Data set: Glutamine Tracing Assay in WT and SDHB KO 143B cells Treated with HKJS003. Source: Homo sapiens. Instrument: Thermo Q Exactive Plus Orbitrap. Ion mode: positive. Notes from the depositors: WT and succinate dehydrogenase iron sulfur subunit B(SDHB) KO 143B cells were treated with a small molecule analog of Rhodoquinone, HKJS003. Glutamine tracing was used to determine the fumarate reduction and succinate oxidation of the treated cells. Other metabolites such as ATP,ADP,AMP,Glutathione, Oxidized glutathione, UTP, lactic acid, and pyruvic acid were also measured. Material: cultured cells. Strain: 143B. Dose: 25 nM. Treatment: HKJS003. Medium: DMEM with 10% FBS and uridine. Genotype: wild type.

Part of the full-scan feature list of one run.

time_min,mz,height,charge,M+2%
1.95,878.572,1.4e5,1,-
1.95,330.246,1.2e5,-,-
1.95,536.505,1.2e5,-,-
1.95,468.390,1.2e5,-,-
1.95,852.559,1.1e5,1,-
1.95,464.374,1.1e5,-,-
1.95,424.364,1.1e5,-,-
1.95,429.373,1.1e5,-,-
1.95,520.510,1.1e5,-,-
1.95,512.417,8.1e4,-,-
1.95,556.443,7.2e4,-,-
1.95,532.352,7.0e4,-,-
1.97,716.523,3.8e5,1,-
1.97,113.133,3.8e5,-,-
1.97,856.585,3.7e5,1,-
1.97,854.570,3.2e5,1,-
1.97,752.559,2.6e5,1,-
1.97,792.553,2.6e5,-,-
1.97,71.086,2.5e5,-,-
1.97,84.396,2.4e5,-,-
1.97,87.176,2.4e5,-,-
1.97,463.332,2.2e5,-,-
1.97,81.506,2.1e5,-,-
1.97,421.285,1.9e5,-,-
1.97,261.149,1.5e5,-,-
1.97,791.541,1.4e5,-,-
1.97,690.508,1.2e5,-,-
1.97,738.506,1.0e5,-,-
1.97,783.608,5.9e4,-,-
2.00,226.180,3.5e5,-,-
2.00,121.029,3.3e5,-,-
2.00,79.841,2.4e5,-,-
2.00,858.599,2.3e5,1,-
2.00,82.956,2.2e5,-,-
2.00,796.583,2.0e5,1,-
2.00,81.393,1.8e5,-,-
2.00,209.154,1.7e5,-,-
2.00,862.631,1.6e5,1,-
2.00,297.084,1.1e5,-,-
2.00,822.599,1.1e5,-,-
2.00,704.554,9.1e4,-,-
2.00,408.294,8.7e4,-,-
2.00,828.554,8.4e4,-,-
2.00,371.101,7.4e4,-,-
2.00,787.529,5.6e4,-,-
2.02,804.554,4.6e5,1,-
2.02,822.636,3.8e5,1,-
2.02,778.539,3.0e5,1,-
2.02,728.523,2.9e5,-,-
2.02,71.086,2.5e5,-,-
2.02,798.598,2.5e5,-,-
2.02,794.569,2.4e5,1,-
2.02,431.385,2.2e5,-,-
2.02,860.617,2.2e5,-,-
2.02,244.191,2.2e5,-,-
2.02,89.842,2.1e5,-,-
2.02,86.952,1.7e5,-,-
2.02,338.342,1.5e5,-,-
2.02,81.170,1.4e5,-,-
2.02,826.595,1.3e5,-,-
2.02,85.399,1.3e5,-,-
2.02,840.644,1.2e5,-,-
2.02,798.563,1.1e5,-,-
2.02,89.618,1.1e5,-,-
2.02,702.541,1.0e5,-,-
2.02,820.584,1.0e5,-,-
2.02,864.645,9.6e4,-,-
2.02,109.102,8.9e4,-,-
2.02,688.527,8.8e4,-,-
2.02,92.509,8.6e4,-,-
2.02,88.289,8.0e4,-,-
2.02,87.063,7.6e4,-,-
2.02,92.733,6.7e4,-,-
2.04,84.397,4.1e5,-,-
2.04,720.552,3.9e5,1,-
2.04,770.568,2.9e5,1,-
2.04,87.398,2.9e5,-,-
2.04,408.369,2.5e5,-,-
2.04,84.284,2.2e5,-,-
2.04,712.559,1.8e5,-,-
2.04,81.617,1.6e5,-,-
2.04,78.280,1.5e5,-,-
2.04,702.507,1.4e5,-,-
2.04,800.578,1.3e5,1,-
2.04,824.579,1.3e5,-,-
2.04,682.520,1.3e5,-,-
2.04,90.066,1.1e5,-,-
2.04,89.954,9.5e4,-,-
2.04,82.952,8.9e4,-,-
2.04,85.842,8.1e4,-,-
2.04,95.086,8.1e4,-,-
2.04,78.391,5.6e4,-,-
2.07,81.506,4.6e5,-,-
2.07,710.551,3.3e5,1,-
2.07,79.841,2.8e5,-,-
2.07,354.091,2.2e5,-,-
2.07,391.342,2.2e5,-,-
2.07,664.528,1.7e5,-,-
2.07,82.732,1.6e5,-,-
2.07,449.349,1.4e5,-,-
2.07,780.590,1.4e5,-,-
2.07,436.400,1.3e5,-,-
2.07,78.504,1.2e5,-,-
2.07,676.493,1.2e5,-,-
2.07,79.953,1.2e5,-,-
2.07,304.176,9.9e4,-,-
2.07,750.567,9.7e4,-,-
2.07,85.846,9.6e4,-,-
2.07,87.623,9.5e4,-,-
2.07,752.522,8.8e4,-,-
2.07,802.594,8.6e4,-,-
2.07,190.144,7.9e4,-,-
2.07,84.061,7.3e4,-,-
2.07,196.649,5.7e4,-,-
2.09,791.623,2.9e5,-,-
2.09,84.732,2.5e5,-,-
2.09,740.584,2.1e5,1,-
2.09,692.523,2.0e5,1,-
2.09,722.594,1.9e5,-,-
2.09,246.152,1.7e5,-,-
2.09,171.138,1.5e5,-,-
2.09,662.512,1.3e5,-,-
2.09,861.620,1.3e5,-,-
2.09,87.623,9.4e4,-,-
2.09,113.060,8.8e4,-,-
2.09,728.557,6.7e4,-,-
2.09,78.615,5.9e4,-,-
2.12,345.275,1.6e5,-,-
2.12,387.180,1.3e5,-,-
2.12,159.065,1.2e5,-,-
2.12,650.440,1.1e5,-,-
2.12,754.573,1.0e5,-,-
2.12,799.604,9.7e4,-,-
2.12,432.238,9.4e4,-,-
2.14,800.616,3.8e5,1,-
2.14,798.634,3.0e5,1,-
2.14,676.456,1.6e5,-,-
2.14,331.227,1.5e5,-,-
2.14,749.583,1.4e5,-,-
2.14,343.227,1.3e5,-,-
2.14,373.237,1.3e5,-,-
2.14,361.237,1.2e5,-,-
2.14,105.045,9.8e4,-,-
2.14,673.528,6.8e4,-,-
2.16,367.132,3.2e5,-,-
2.16,524.299,2.8e5,1,-
2.16,733.591,2.7e5,-,-
2.16,550.351,2.6e5,1,-
2.16,634.481,2.3e5,-,-
2.16,526.314,1.8e5,-,-
2.16,125.000,1.6e5,-,-
2.16,140.011,1.4e5,-,-
2.16,581.309,9.5e4,-,-
2.16,530.289,8.7e4,-,-
2.16,84.955,6.7e4,-,-
2.16,82.843,6.5e4,-,-
2.19,183.078,4.2e5,-,-
2.19,82.956,4.0e5,-,-
2.19,792.625,2.0e5,-,-
2.19,599.320,1.8e5,-,-
2.19,606.450,1.8e5,-,-
2.19,98.985,1.8e5,-,-
2.19,83.067,1.8e5,-,-
2.19,583.325,1.3e5,-,-
2.19,601.335,1.3e5,-,-
2.19,522.321,1.1e5,-,-
2.19,782.603,9.9e4,-,-
2.19,723.598,9.1e4,-,-
2.19,464.386,8.6e4,-,-
2.19,578.419,7.8e4,-,-
2.19,825.654,7.0e4,-,-
2.21,269.165,4.4e5,-,-
2.21,721.592,4.0e5,-,-
2.21,506.361,3.2e5,1,-
2.21,689.560,2.7e5,-,-
2.21,272.132,2.5e5,-,-
2.21,568.340,2.3e5,1,-
2.21,78.175,1.9e5,-,-
2.21,636.496,1.5e5,-,-
2.21,536.408,1.2e5,-,-
2.21,502.293,1.1e5,-,-
2.21,801.655,1.0e5,-,-
2.21,572.371,1.0e5,-,-
2.21,316.321,9.4e4,-,-
2.21,608.465,8.1e4,-,-
2.21,78.286,7.9e4,-,-
2.24,482.325,4.4e5,1,-
2.24,438.298,2.8e5,-,-
2.24,546.356,2.6e5,1,-
2.24,428.374,2.3e5,-,-
2.24,706.587,2.2e5,1,-
2.24,221.154,1.9e5,-,-
2.24,494.361,1.9e5,-,-
2.24,570.356,1.6e5,-,-
2.24,613.183,1.3e5,1,-
2.24,776.608,1.1e5,-,-
2.24,729.591,9.1e4,-,-
2.24,538.424,8.4e4,-,-
2.24,552.402,7.5e4,-,-
2.24,263.133,6.5e4,-,-
